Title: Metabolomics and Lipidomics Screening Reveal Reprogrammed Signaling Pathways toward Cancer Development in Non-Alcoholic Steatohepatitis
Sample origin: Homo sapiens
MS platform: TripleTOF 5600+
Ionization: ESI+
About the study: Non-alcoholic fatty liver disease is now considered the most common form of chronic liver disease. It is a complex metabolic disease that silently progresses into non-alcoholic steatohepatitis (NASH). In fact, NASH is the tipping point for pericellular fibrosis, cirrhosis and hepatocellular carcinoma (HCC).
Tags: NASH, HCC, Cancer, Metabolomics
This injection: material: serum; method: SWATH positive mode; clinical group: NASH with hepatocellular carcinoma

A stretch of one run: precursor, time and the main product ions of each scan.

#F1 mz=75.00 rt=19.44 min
LARGE [over 50%]: 59.049
MEDIUM [10 to 50%]: 53.001	60.052	69.044
SMALL [up to 10%]: 53.038	57.062	58.028	60.078	61.026	61.042	70.065	72.043	72.080	73.065

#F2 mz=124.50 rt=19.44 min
LARGE [over 50%]: 65.039	121.030
MEDIUM [10 to 50%]: 58.067	59.051	93.035	94.058	118.088	119.077	120.084
SMALL [up to 10%]: 59.072	66.044	92.052	109.012	122.098

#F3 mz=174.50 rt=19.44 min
LARGE [over 50%]: 149.025
MEDIUM [10 to 50%]: 65.039	121.030	135.046	150.030	158.156
SMALL [up to 10%]: 73.065	91.055	93.070	102.096	105.072	149.120	163.044	163.123

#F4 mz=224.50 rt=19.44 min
LARGE [over 50%]: 149.023
MEDIUM [10 to 50%]: 121.028	205.158
SMALL [up to 10%]: 129.066	145.101	150.026	159.066	165.055	177.126	207.165	213.161	217.110	219.177	220.181

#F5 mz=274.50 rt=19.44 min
LARGE [over 50%]: 149.021
SMALL [up to 10%]: 60.080	121.027	150.025	205.085

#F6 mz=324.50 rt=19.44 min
LARGE [over 50%]: 317.114
MEDIUM [10 to 50%]: 147.080	149.024	227.199	279.231	301.140	304.298	318.116	319.112
SMALL [up to 10%]: 59.059	112.895	300.992	302.143	305.302

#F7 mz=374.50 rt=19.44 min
LARGE [over 50%]: 149.025	227.203	368.319
MEDIUM [10 to 50%]: 106.087	129.020	163.075	185.083	228.206	273.070	331.265	349.279	355.073	355.285	369.322

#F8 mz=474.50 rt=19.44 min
LARGE [over 50%]: 309.132	341.018	341.304	383.203	445.120	447.349	465.341
MEDIUM [10 to 50%]: 207.063	253.072	457.234	459.274	461.326	463.341	464.323

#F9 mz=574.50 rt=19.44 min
LARGE [over 50%]: 562.325
MEDIUM [10 to 50%]: 317.115	503.251	563.332	564.327
SMALL [up to 10%]: 104.106	301.138	318.115	504.252	524.370	550.621	559.474	561.484	565.332

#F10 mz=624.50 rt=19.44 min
LARGE [over 50%]: 355.069	562.325	610.180	611.184	612.180
MEDIUM [10 to 50%]: 184.071	607.371	611.362	613.188	615.444	616.173	616.439	617.452	619.482

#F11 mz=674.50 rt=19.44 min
LARGE [over 50%]: 184.075
MEDIUM [10 to 50%]: 341.018	355.075	429.090	562.327	652.452	655.390	657.383	661.457	663.429	664.466	665.426	666.426	667.459

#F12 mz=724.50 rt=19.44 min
LARGE [over 50%]: 184.073	703.573	704.573
MEDIUM [10 to 50%]: 562.328	701.536	722.501
SMALL [up to 10%]: 701.385	701.568	702.560	705.580	708.479	709.416	712.440	713.495

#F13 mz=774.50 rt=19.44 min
LARGE [over 50%]: 766.534
MEDIUM [10 to 50%]: 184.072	562.327	749.512	755.541	758.227	759.232	767.539	768.531
SMALL [up to 10%]: 758.568	760.212	763.477	765.511	768.476

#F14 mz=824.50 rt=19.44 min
LARGE [over 50%]: 810.549	811.550
MEDIUM [10 to 50%]: 562.326	812.557	816.584
SMALL [up to 10%]: 184.072	563.306	564.323	793.528	801.452	802.606	813.541	814.537	815.548

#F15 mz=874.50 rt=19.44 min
LARGE [over 50%]: 854.585	855.592
MEDIUM [10 to 50%]: 562.324	563.333	577.509	852.565	854.377	856.585	857.596	859.535	860.486	862.349	869.544	870.540

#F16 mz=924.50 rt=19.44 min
LARGE [over 50%]: 562.325
MEDIUM [10 to 50%]: 546.348	563.322	627.523	628.533	694.379	882.228	904.035	912.550	919.541	920.527	921.554	921.659	921.994

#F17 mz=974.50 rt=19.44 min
LARGE [over 50%]: 562.322
MEDIUM [10 to 50%]: 546.348	563.328	963.555	964.534
SMALL [up to 10%]: 495.241	503.245	524.367	558.233	564.324	916.201	932.969	956.170	965.490

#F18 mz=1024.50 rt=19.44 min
LARGE [over 50%]: 562.323
MEDIUM [10 to 50%]: 524.373	546.353	563.325	564.334	1004.568	1004.692	1009.492	1009.660	1011.633	1012.674	1014.555	1019.635
SMALL [up to 10%]: 558.247

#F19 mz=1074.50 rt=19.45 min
LARGE [over 50%]: 562.331
MEDIUM [10 to 50%]: 563.334	1053.976	1054.676	1054.970	1055.695	1059.591	1061.630	1062.629	1064.643	1068.688	1069.455	1069.706	1071.867

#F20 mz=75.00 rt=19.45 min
LARGE [over 50%]: 59.050
MEDIUM [10 to 50%]: 53.002	61.035	69.046
SMALL [up to 10%]: 53.040	55.056	56.050	58.031	58.065	60.045	60.060	65.039	70.067	73.064

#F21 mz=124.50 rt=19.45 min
LARGE [over 50%]: 65.039	118.086	121.030
MEDIUM [10 to 50%]: 58.065	59.050	59.072	73.066	77.040	80.026	93.034	119.092	120.085	122.036	122.099

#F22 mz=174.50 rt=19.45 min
LARGE [over 50%]: 149.023	158.153
MEDIUM [10 to 50%]: 65.038	93.063	121.028	135.043	135.097	150.026	156.077	163.041
SMALL [up to 10%]: 105.070	122.031	145.075	163.124

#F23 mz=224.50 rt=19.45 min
LARGE [over 50%]: 149.022
MEDIUM [10 to 50%]: 121.027	150.026	205.158
SMALL [up to 10%]: 57.070	65.038	77.039	91.054	93.069	145.100	159.065	177.054	217.109	220.181

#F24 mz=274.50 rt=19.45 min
LARGE [over 50%]: 149.023
MEDIUM [10 to 50%]: 150.026
SMALL [up to 10%]: 57.070	60.080	121.028	205.087

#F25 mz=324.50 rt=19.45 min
LARGE [over 50%]: 317.117
MEDIUM [10 to 50%]: 147.082	149.025	227.203	279.229	301.141	304.302	307.253	318.120	319.122
SMALL [up to 10%]: 59.061	175.112	302.146	309.240

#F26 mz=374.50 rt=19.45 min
LARGE [over 50%]: 149.024	227.202	331.265	349.279	368.317
MEDIUM [10 to 50%]: 106.085	163.077	185.083	259.154	273.072	350.291	355.279	367.287	371.229

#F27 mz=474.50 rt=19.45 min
LARGE [over 50%]: 253.068	309.133	341.019	341.305	383.208	445.122	447.348	457.237	463.343	464.315	465.352
MEDIUM [10 to 50%]: 457.276	459.269	461.324

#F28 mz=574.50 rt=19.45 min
LARGE [over 50%]: 562.325
MEDIUM [10 to 50%]: 503.253	563.330	564.327
SMALL [up to 10%]: 104.106	301.140	317.115	504.261	505.255	550.629	559.470	561.494	565.329	567.324

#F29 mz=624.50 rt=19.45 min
LARGE [over 50%]: 355.072	562.329	610.183	611.185
MEDIUM [10 to 50%]: 184.075	356.073	357.072	563.335	604.397	612.183	613.197	614.196	615.449	616.185

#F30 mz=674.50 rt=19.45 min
LARGE [over 50%]: 184.073	562.326
MEDIUM [10 to 50%]: 341.015	429.086	650.438	652.451	654.422	655.394	659.379	661.397	663.425	664.456	665.439	666.455
